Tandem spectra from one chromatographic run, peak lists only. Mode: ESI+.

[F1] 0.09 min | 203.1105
{"peakList": [[82.9945, 48], [98.9732, 4], [101.0032, 100], [101.9432, 8], [101.9628, 4], [105.0589, 4], [110.9953, 6], [119.0124, 30], [125.0141, 4], [143.0110, 25], [143.0477, 41], [161.0197, 10], [161.0567, 27], [161.0889, 4], [168.1064, 3], [170.0984, 5], [185.0356, 4], [185.0842, 5]]}

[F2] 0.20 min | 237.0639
{"peakList": [[56.9641, 3], [98.9702, 100], [116.9605, 7], [116.9794, 7], [117.0178, 2], [158.9872, 51], [159.0233, 27], [176.9959, 15], [177.0338, 8], [177.0697, 3], [195.0227, 5], [219.0035, 5], [219.0422, 12], [219.0768, 4]]}

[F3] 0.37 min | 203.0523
{"peakList": [[96.9231, 3], [104.9922, 5], [120.9666, 100], [203.0533, 46]]}

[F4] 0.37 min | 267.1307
{"peakList": [[96.9262, 3], [104.1090, 2], [112.8926, 8], [114.8912, 8], [116.8922, 4], [125.0247, 2], [150.9725, 7], [166.9457, 6], [168.9474, 11], [184.0918, 5], [185.0955, 9], [185.1095, 2], [207.0190, 9], [223.1449, 2], [249.1182, 12], [250.1038, 33], [267.1327, 100]]}

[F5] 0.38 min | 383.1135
{"peakList": [[112.8954, 3], [120.9663, 14], [136.9401, 100], [202.9689, 35], [218.9432, 61], [284.9727, 46], [300.9462, 70]]}

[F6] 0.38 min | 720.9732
{"peakList": [[112.8955, 30], [114.8939, 28], [268.8284, 29], [270.8275, 24], [276.9016, 28], [278.8951, 37], [292.8745, 53], [294.8713, 100], [300.9447, 29], [426.7592, 30], [458.8771, 59], [524.7407, 39], [540.7142, 30], [540.8844, 83], [556.8549, 65], [622.7188, 27], [622.8851, 42], [638.8458, 23]]}

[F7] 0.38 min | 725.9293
{"peakList": [[112.8982, 51], [114.8897, 46], [136.9365, 37], [210.8758, 24], [218.9393, 49], [234.9098, 32], [270.8261, 45], [276.9021, 23], [292.8784, 26], [294.8742, 100], [300.9392, 57], [316.9131, 78], [448.8172, 29], [529.9431, 25], [560.6194, 46], [591.8017, 27], [627.8740, 48], [627.9483, 41]]}

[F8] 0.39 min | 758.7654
{"peakList": [[136.9400, 22], [218.9431, 35], [234.9167, 18], [292.8770, 24], [300.9452, 51], [316.9193, 70], [382.9509, 23], [398.9238, 26], [414.8952, 21], [464.9524, 12], [480.9262, 72], [496.9090, 19], [562.7598, 19], [562.9291, 50], [578.9030, 100], [594.8765, 37], [660.7339, 15], [660.9031, 37]]}

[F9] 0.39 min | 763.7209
{"peakList": [[136.9408, 32], [234.9177, 38], [268.8371, 21], [270.8308, 18], [292.8706, 100], [294.8792, 56], [300.9493, 27], [316.9117, 33], [318.9162, 20], [398.9171, 17], [448.9854, 19], [472.8508, 36], [532.7963, 35], [540.8798, 20], [581.8936, 21], [582.6915, 21], [599.6798, 21], [703.8265, 23]]}

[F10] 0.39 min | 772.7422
{"peakList": [[112.8967, 42], [136.9393, 50], [268.8314, 34], [270.8276, 53], [272.8291, 36], [292.8732, 100], [294.8731, 66], [296.8737, 41], [300.9479, 47], [316.9195, 71], [412.7969, 37], [450.8068, 42], [516.6703, 51], [592.7823, 61], [592.9569, 37], [674.7896, 50], [690.7379, 58], [772.7354, 84]]}

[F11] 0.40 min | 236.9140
{"peakList": [[96.9232, 7], [136.9404, 49], [138.9378, 100], [236.9148, 20]]}

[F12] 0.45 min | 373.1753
{"peakList": [[136.9363, 2], [145.1030, 2], [176.8733, 2], [185.1315, 1], [199.1451, 1], [200.1462, 1], [209.0116, 2], [227.1450, 2], [275.0346, 2], [291.0587, 2], [291.0764, 2], [302.2180, 4], [320.2327, 2], [337.2528, 3], [338.2328, 3], [355.1883, 3], [355.2618, 22], [373.1735, 100]]}

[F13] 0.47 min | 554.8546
{"peakList": [[80.9488, 7], [112.8955, 29], [136.9433, 45], [168.1514, 10], [234.9214, 23], [292.8637, 9], [292.8778, 59], [300.9449, 26], [316.9287, 13], [374.8755, 19], [375.1803, 15], [397.1650, 22], [456.8700, 35], [457.1265, 16], [457.1717, 16], [472.8279, 54], [495.1240, 31], [554.8474, 100]]}

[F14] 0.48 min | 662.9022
{"peakList": [[136.9387, 7], [218.9464, 6], [234.9193, 6], [258.9554, 6], [316.9163, 7], [325.0429, 14], [341.0113, 10], [422.9984, 11], [423.0168, 8], [425.1380, 100], [426.1392, 24], [437.1393, 30], [438.9767, 8], [483.1894, 6], [504.8739, 6], [505.0061, 19], [602.8528, 16], [603.0019, 16]]}

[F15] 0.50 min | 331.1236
{"peakList": [[67.0546, 3], [104.9925, 96], [112.9007, 3], [120.0886, 4], [139.1135, 4], [155.1049, 4], [166.9513, 6], [171.0978, 5], [172.1015, 4], [188.1516, 4], [196.1384, 5], [260.2106, 6], [271.1014, 100], [278.2202, 28], [289.1105, 8], [295.2369, 4], [296.2284, 28], [331.1241, 52]]}

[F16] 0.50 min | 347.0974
{"peakList": [[120.9658, 100], [121.0762, 2], [157.0978, 2], [159.1186, 2], [253.1556, 2], [283.1064, 3], [287.0748, 91], [293.1936, 3], [311.1960, 4], [315.1329, 3], [329.2113, 7], [329.2439, 2], [347.0961, 36]]}

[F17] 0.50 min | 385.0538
{"peakList": [[120.9664, 4], [136.9399, 35], [138.9335, 4], [160.8960, 4], [204.9667, 3], [287.0751, 6], [303.0512, 43], [303.1015, 10], [325.0282, 27], [325.0938, 3], [325.1091, 5], [325.1841, 4], [325.2173, 5], [327.2132, 4], [367.2224, 11], [367.2434, 3], [368.2305, 3], [385.0509, 100]]}

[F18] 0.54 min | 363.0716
{"peakList": [[114.8952, 2], [136.9403, 100], [303.0490, 27], [345.2332, 3], [363.0735, 11]]}

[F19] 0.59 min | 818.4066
{"peakList": [[119.0856, 11], [135.0800, 3], [281.1371, 6], [387.1790, 25], [404.2052, 15], [415.2104, 100], [432.2369, 48], [818.4067, 21]]}

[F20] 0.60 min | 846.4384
{"peakList": [[119.0861, 13], [135.0804, 4], [281.1379, 9], [295.1165, 2], [397.1988, 2], [415.2093, 100], [432.2357, 42], [846.4355, 16]]}

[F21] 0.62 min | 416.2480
{"peakList": [[91.0554, 2], [119.0863, 100], [120.0895, 61], [133.0647, 2], [135.0809, 6], [136.0842, 3]]}

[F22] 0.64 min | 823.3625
{"peakList": [[409.1591, 17], [437.1917, 100], [453.1667, 12], [823.3643, 22]]}

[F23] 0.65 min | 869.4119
{"peakList": [[453.1661, 44], [454.1698, 64], [455.1673, 100]]}

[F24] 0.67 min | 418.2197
{"peakList": [[118.0710, 2], [119.0855, 55], [120.0894, 56], [121.0933, 21], [122.0968, 2], [133.0620, 4], [135.0787, 2], [137.0843, 2], [309.1937, 2], [309.2235, 2], [358.1882, 6], [383.1973, 4], [383.2335, 2], [383.2680, 2], [383.3202, 3], [401.1932, 2], [401.3295, 8], [418.2168, 100]]}

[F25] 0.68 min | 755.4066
{"peakList": [[119.0865, 2], [340.2505, 2], [341.2394, 3], [415.2083, 7], [416.2140, 6], [417.2152, 3], [432.2310, 2], [434.2372, 3], [437.1906, 100], [438.1823, 3], [453.1638, 26], [454.1656, 3], [455.1585, 5], [755.4104, 24]]}

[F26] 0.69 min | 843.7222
{"peakList": [[415.2171, 6], [416.2171, 17], [429.2735, 3], [429.2957, 4], [429.3122, 6], [432.2356, 4], [432.2484, 6], [437.1999, 5], [438.1941, 3], [439.1903, 5], [453.1642, 100], [454.1711, 17], [455.1648, 8], [456.1649, 17], [457.1683, 16]]}

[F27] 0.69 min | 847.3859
{"peakList": [[119.0860, 15], [120.0889, 4], [135.0803, 5], [281.1366, 8], [282.1403, 4], [295.1153, 2], [415.2088, 100], [416.2128, 96], [432.2347, 45], [433.2388, 44]]}

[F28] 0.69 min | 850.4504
{"peakList": [[119.0862, 22], [120.0878, 11], [281.1357, 11], [282.1388, 11], [283.1441, 8], [415.2075, 59], [416.2115, 87], [417.2132, 100], [418.2191, 68], [419.2196, 34], [432.2352, 30], [433.2358, 35], [434.2394, 47], [435.2437, 39], [436.2467, 24], [437.1989, 14], [453.1607, 11], [850.4469, 78]]}

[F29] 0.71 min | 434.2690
{"peakList": [[107.0857, 4], [108.0888, 2], [119.0857, 50], [120.0889, 32], [121.0922, 9], [135.0804, 20], [136.0834, 14], [137.0857, 6], [281.1364, 3], [282.1412, 6], [283.1432, 8], [399.2051, 3], [416.2111, 4], [417.2162, 100]]}

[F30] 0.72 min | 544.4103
{"peakList": [[71.0874, 2], [89.0576, 2], [129.1022, 2], [130.0942, 7], [130.1605, 4], [133.0841, 9], [157.1648, 2], [184.0741, 6], [201.1818, 2], [245.2104, 3], [245.2206, 2], [401.2158, 2], [415.2576, 11], [438.1890, 7], [526.3196, 7], [527.2136, 6], [527.3757, 31], [544.4033, 100]]}

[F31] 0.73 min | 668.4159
{"peakList": [[80.0516, 3], [119.0856, 3], [194.1535, 21], [236.2014, 14], [254.2108, 100], [415.2088, 11], [432.2401, 3], [454.1716, 4], [650.4133, 11], [668.4119, 55]]}

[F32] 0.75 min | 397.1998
{"peakList": [[91.0555, 3], [119.0859, 75], [133.0655, 7], [133.1031, 3], [135.0838, 4], [149.0245, 4], [150.0271, 5], [156.0910, 2], [159.1234, 3], [171.1125, 4], [185.0940, 2], [199.1134, 4], [263.1263, 6], [319.1733, 6], [337.2078, 5], [337.3156, 3], [379.3104, 4], [397.1974, 100]]}

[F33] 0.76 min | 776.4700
{"peakList": [[119.0860, 9], [281.1387, 6], [327.2330, 3], [362.2696, 3], [415.2104, 100], [432.2362, 36], [453.1652, 4], [454.1702, 8], [455.1672, 14], [456.1691, 14], [776.4650, 5]]}

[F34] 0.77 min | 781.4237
{"peakList": [[367.2223, 12], [437.1906, 100], [453.1670, 3], [781.4220, 14]]}

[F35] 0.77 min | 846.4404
{"peakList": [[119.0861, 10], [135.0803, 3], [281.1377, 7], [415.2100, 100], [432.2367, 33], [846.4374, 12]]}

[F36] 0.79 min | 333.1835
{"peakList": [[95.0513, 2], [105.0353, 3], [106.0379, 4], [123.0799, 3], [131.0853, 2], [133.0584, 3], [133.0999, 5], [149.0604, 30], [150.0625, 27], [213.1354, 5], [315.2347, 14], [316.1315, 11], [316.2529, 3], [333.1811, 100]]}

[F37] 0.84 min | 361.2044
{"peakList": [[81.0738, 1], [98.9775, 4], [105.0323, 10], [106.0373, 3], [135.1177, 1], [163.0745, 34], [164.0774, 30], [179.1115, 4], [189.0933, 2], [240.9881, 27], [258.9977, 12], [278.9542, 3], [301.0228, 4], [301.0420, 10], [343.1912, 21], [343.2183, 2], [344.1555, 11], [361.2050, 100]]}

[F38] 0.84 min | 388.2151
{"peakList": [[84.0539, 4], [129.0565, 5], [133.0653, 5], [175.0145, 17], [176.0173, 8], [203.1093, 6], [258.0587, 5], [259.0620, 9], [314.1247, 19], [315.1274, 74], [331.1263, 14], [332.1340, 33], [353.2679, 9], [355.0703, 6], [371.1045, 5], [371.1887, 100], [371.3144, 8], [388.2178, 20]]}

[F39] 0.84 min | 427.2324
{"peakList": [[59.0625, 36], [178.1184, 2], [213.1633, 2], [284.1832, 3], [349.2005, 9], [365.2126, 11], [367.2241, 13], [409.2028, 2], [409.2299, 4], [410.3141, 1], [427.2351, 100]]}

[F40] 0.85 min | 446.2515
{"peakList": [[107.0858, 2], [119.0853, 34], [133.1005, 19], [135.0820, 11], [147.0674, 2], [149.0959, 10], [281.1361, 4], [295.1531, 6], [386.1999, 2], [415.2143, 3], [429.2257, 100], [446.2519, 30]]}

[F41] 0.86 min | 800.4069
{"peakList": [[119.0856, 11], [135.0786, 2], [281.1391, 7], [313.1192, 11], [369.1820, 58], [386.2082, 31], [397.1991, 2], [415.2105, 100], [432.2371, 27], [453.1673, 9], [454.1704, 10], [456.1597, 2], [800.4099, 20]]}

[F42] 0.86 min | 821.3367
{"peakList": [[407.1357, 15], [407.1809, 18], [437.1919, 29], [453.1664, 100], [821.3444, 18]]}

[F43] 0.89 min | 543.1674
{"peakList": [[184.0729, 5], [185.0771, 1], [414.0568, 2], [437.1931, 2], [469.1096, 2], [470.1194, 9], [487.1015, 55], [526.1813, 14], [543.1645, 100]]}

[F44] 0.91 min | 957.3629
{"peakList": [[453.1645, 100], [487.1010, 4], [543.1652, 13], [957.3625, 27]]}

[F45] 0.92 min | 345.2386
{"peakList": [[105.0301, 2], [106.0392, 2], [163.0733, 3], [164.0813, 2], [181.0168, 3], [188.1484, 2], [199.0251, 2], [216.0276, 2], [217.1245, 1], [225.0112, 4], [243.0194, 6], [252.0526, 1], [262.9768, 1], [310.2331, 2], [327.2341, 16], [328.0812, 19], [328.2350, 4], [345.2393, 100]]}

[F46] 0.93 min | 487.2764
{"peakList": [[59.0624, 21], [88.1142, 87], [89.1171, 28], [102.1307, 11], [103.0872, 4], [119.0828, 12], [119.0940, 8], [367.1767, 21], [427.1445, 100], [427.2320, 46], [470.2277, 40]]}

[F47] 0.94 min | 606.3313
{"peakList": [[100.1134, 1], [102.1283, 48], [184.0705, 1], [440.1493, 3], [451.1595, 5], [458.1743, 4], [546.2881, 1], [550.2785, 5], [571.2674, 5], [588.3684, 1], [588.4318, 2], [589.2796, 13], [606.3356, 100]]}

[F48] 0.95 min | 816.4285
{"peakList": [[119.0859, 17], [133.0624, 10], [251.1277, 40], [261.1118, 10], [263.1288, 13], [281.1362, 11], [385.2015, 37], [397.1939, 8], [401.1919, 10], [402.2261, 24], [415.2115, 100], [432.2342, 41], [439.2442, 36], [449.1515, 8], [457.2555, 12], [474.2816, 43], [496.2211, 7], [816.4366, 25]]}

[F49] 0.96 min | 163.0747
{"peakList": [[50.0176, 3], [51.0254, 8], [77.0404, 62], [79.0565, 4], [102.9721, 4], [105.0351, 100], [115.0566, 5], [145.0707, 13], [163.0769, 69]]}

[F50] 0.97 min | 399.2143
{"peakList": [[83.0499, 4], [119.0863, 10], [129.0703, 2], [175.0148, 4], [227.0451, 10], [235.1481, 3], [256.9624, 3], [283.1083, 4], [287.0663, 22], [299.1608, 3], [338.9668, 4], [343.1291, 100]]}

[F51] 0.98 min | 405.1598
{"peakList": [[121.0664, 4], [133.0665, 10], [175.0132, 13], [187.1154, 7], [227.0481, 4], [241.0220, 4], [253.1247, 3], [254.1385, 4], [293.0303, 13], [327.2062, 5], [332.1376, 8], [337.1825, 4], [349.0947, 73], [369.2285, 5], [388.1854, 20], [388.2113, 3], [388.2578, 4], [405.1641, 100]]}

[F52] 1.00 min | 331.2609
{"peakList": [[91.0560, 72], [92.0584, 35], [105.0718, 6], [117.0690, 6], [119.0843, 7], [131.0835, 5], [147.1191, 5], [149.0235, 68], [150.0270, 59], [205.0881, 12], [206.0890, 23], [215.1767, 9], [233.1632, 4], [239.0681, 6], [240.0761, 8], [261.1888, 7], [314.1482, 72], [331.2639, 100]]}

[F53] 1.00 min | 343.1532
{"peakList": [[77.0406, 3], [105.0344, 24], [163.0752, 100], [227.0483, 3], [240.2285, 5], [287.0729, 2], [308.2668, 5], [325.2137, 5]]}

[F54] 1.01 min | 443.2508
{"peakList": [[59.0632, 27], [84.0981, 3], [100.1119, 2], [119.0855, 6], [147.1150, 5], [174.9203, 3], [184.0761, 2], [323.2393, 4], [339.0094, 1], [339.0367, 3], [357.0158, 13], [365.1783, 12], [383.1890, 10], [401.2656, 8], [443.2527, 100]]}

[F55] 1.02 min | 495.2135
{"peakList": [[124.9999, 1], [184.0725, 16], [185.0732, 8], [312.2595, 1], [374.9351, 1], [435.1556, 6], [435.1863, 2], [437.2015, 1], [477.3008, 1], [477.3183, 1], [495.2119, 100]]}

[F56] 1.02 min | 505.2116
{"peakList": [[83.0492, 2], [105.0705, 10], [135.0840, 3], [184.0731, 11], [245.1943, 2], [337.0169, 43], [369.2113, 10], [393.0867, 70], [393.1108, 5], [408.3347, 3], [423.1513, 3], [428.2107, 11], [445.1877, 8], [449.1421, 100], [505.2157, 76]]}

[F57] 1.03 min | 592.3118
{"peakList": [[88.1136, 25], [104.1098, 2], [314.0665, 2], [314.2787, 3], [387.1822, 3], [415.2080, 2], [433.1562, 1], [449.1473, 4], [470.1918, 1], [474.1986, 3], [495.3858, 1], [512.4141, 2], [512.4307, 8], [530.2578, 4], [532.1965, 2], [574.3679, 1], [575.2587, 10], [592.3141, 100]]}

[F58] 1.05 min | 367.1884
{"peakList": [[67.0581, 5], [88.1143, 5], [133.0660, 6], [133.0984, 6], [147.1144, 7], [202.1772, 8], [217.1224, 7], [280.0937, 8], [296.2469, 5], [307.1891, 17], [314.2567, 6], [332.2654, 100], [335.1942, 6], [349.2099, 6], [349.2886, 8], [350.1953, 5], [350.3088, 5], [367.1875, 11]]}

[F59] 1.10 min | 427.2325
{"peakList": [[59.0628, 34], [59.0830, 2], [88.1136, 5], [309.1797, 5], [314.1492, 1], [329.1147, 1], [335.1823, 1], [365.2696, 1], [427.2345, 100]]}

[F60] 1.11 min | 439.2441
{"peakList": [[89.1178, 6], [119.0849, 51], [127.0965, 14], [129.0530, 7], [133.0695, 7], [143.1109, 5], [214.9536, 53], [239.1490, 6], [258.9513, 10], [258.9642, 10], [261.1150, 33], [274.9722, 14], [301.1474, 14], [318.9931, 29], [368.2996, 12], [421.2624, 17], [422.3509, 13], [439.2441, 100]]}

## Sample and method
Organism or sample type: Rattus norvegicus
Sample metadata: feeding state: Fast; time: 52 weeks of diet; genotype: high capacity runner; material: plasma; treatment: caloric restriction 40%; method: reversed phase LC-QTOF
Study: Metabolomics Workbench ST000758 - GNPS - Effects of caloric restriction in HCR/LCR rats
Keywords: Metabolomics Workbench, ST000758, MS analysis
